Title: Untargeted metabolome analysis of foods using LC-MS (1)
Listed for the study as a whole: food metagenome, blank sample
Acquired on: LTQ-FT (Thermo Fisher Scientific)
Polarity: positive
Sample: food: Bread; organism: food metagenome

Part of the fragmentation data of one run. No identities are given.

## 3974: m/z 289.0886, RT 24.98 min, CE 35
{171.0161, 5}; {189.0409, 100}; {225.0375, 3}; {229.0004, 8}; {237.1389, 2}
{243.8038, 3}; {252.9554, 3}; {257.1557, 4}; {271.1124, 78}; {272.2750, 3}

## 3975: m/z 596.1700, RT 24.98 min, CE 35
{238.1644, 4}; {274.0748, 30}; {301.1969, 5}; {305.0948, 14}; {430.4178, 3}
{432.8281, 3}; {434.2009, 4}; {435.0424, 4}; {446.0333, 3}; {470.3816, 4}
{512.1891, 12}; {521.3559, 2}; {525.2990, 3}; {542.1861, 17}; {546.9971, 3}
{578.2267, 100}

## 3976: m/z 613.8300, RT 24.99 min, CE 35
{434.0488, 18}; {468.1655, 35}; {470.0849, 23}; {480.7598, 16}; {501.2650, 19}
{512.4771, 23}; {513.2570, 40}; {514.6191, 21}; {550.3550, 45}; {556.2130, 27}
{559.3925, 22}; {562.6586, 24}; {564.3904, 46}; {565.4304, 32}; {575.2081, 15}
{577.5511, 29}; {580.6905, 38}; {581.6028, 15}; {586.0925, 18}; {595.1854, 100}
{596.2025, 39}; {603.6623, 76}

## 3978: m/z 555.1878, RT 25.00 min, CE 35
{289.1147, 100}; {333.3489, 3}; {339.2850, 4}; {342.9955, 4}; {353.3303, 4}
{391.1215, 3}; {411.1124, 15}; {414.8312, 5}; {473.8354, 3}; {508.8959, 9}
{512.7308, 5}; {518.5801, 9}; {519.3267, 4}; {522.9100, 5}; {527.3713, 5}
{529.9600, 14}; {536.5984, 12}; {537.3096, 10}; {538.3560, 9}; {540.9509, 10}
{543.1013, 10}; {543.7678, 40}

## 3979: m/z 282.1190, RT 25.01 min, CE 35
{150.0923, 7}; {151.0522, 9}; {152.0593, 17}; {248.9973, 84}; {265.2569, 5}
{266.8354, 100}

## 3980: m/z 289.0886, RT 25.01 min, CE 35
{189.0129, 100}; {271.0628, 90}; {279.8341, 3}

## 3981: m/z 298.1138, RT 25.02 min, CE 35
{151.9747, 93}; {153.0032, 100}; {153.9020, 3}; {166.0505, 11}; {167.0935, 11}
{249.1628, 18}; {250.1455, 24}; {251.0100, 3}; {253.0817, 6}; {267.9292, 3}
{270.2443, 3}; {280.8648, 7}; {284.1146, 4}

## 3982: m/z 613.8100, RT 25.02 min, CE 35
{329.3901, 18}; {372.2042, 20}; {375.0720, 22}; {407.2815, 13}; {434.1657, 31}
{451.2975, 21}; {486.1562, 12}; {487.3876, 45}; {513.2570, 52}; {514.1104, 28}
{516.6027, 32}; {573.7453, 38}; {576.8494, 9}; {577.7142, 27}; {584.0137, 35}
{586.4178, 12}; {588.0449, 51}; {595.4035, 100}; {596.5175, 24}; {599.7605, 33}
{602.6680, 9}; {603.3699, 19}

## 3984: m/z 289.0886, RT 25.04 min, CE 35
{171.1223, 4}; {189.0748, 100}; {242.9489, 3}; {253.0735, 2}; {271.1934, 86}
{279.9029, 2}

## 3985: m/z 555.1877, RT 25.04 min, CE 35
{252.9126, 9}; {289.0808, 100}; {305.1951, 3}; {310.3702, 5}; {377.0663, 11}
{409.0361, 16}; {411.2970, 7}; {456.9730, 6}; {473.9977, 14}; {507.0093, 8}
{509.0280, 4}; {510.5817, 6}; {514.0038, 10}; {519.0411, 4}; {523.4637, 11}
{525.2587, 5}; {537.1583, 24}; {539.6829, 24}; {543.3605, 6}; {544.4052, 5}
{545.4261, 7}; {546.6043, 36}

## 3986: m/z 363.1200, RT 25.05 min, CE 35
{171.0074, 21}; {189.0424, 7}; {205.1225, 3}; {209.0540, 3}; {215.1692, 14}
{237.2068, 4}; {242.7968, 7}; {258.8519, 3}; {263.2153, 82}; {264.2935, 5}
{289.0642, 100}; {290.2293, 19}; {297.2059, 6}; {317.0999, 6}; {321.2710, 11}
{326.8044, 4}; {332.8807, 3}; {342.3487, 5}; {343.8815, 3}; {345.2694, 39}
{346.1758, 4}; {354.8472, 10}

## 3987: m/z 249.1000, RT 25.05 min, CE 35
{107.0832, 4}; {114.9650, 20}; {131.0449, 23}; {137.0303, 3}; {148.9356, 58}
{159.0009, 3}; {173.0134, 21}; {202.9209, 2}; {219.0593, 3}; {230.2287, 15}
{230.9060, 100}
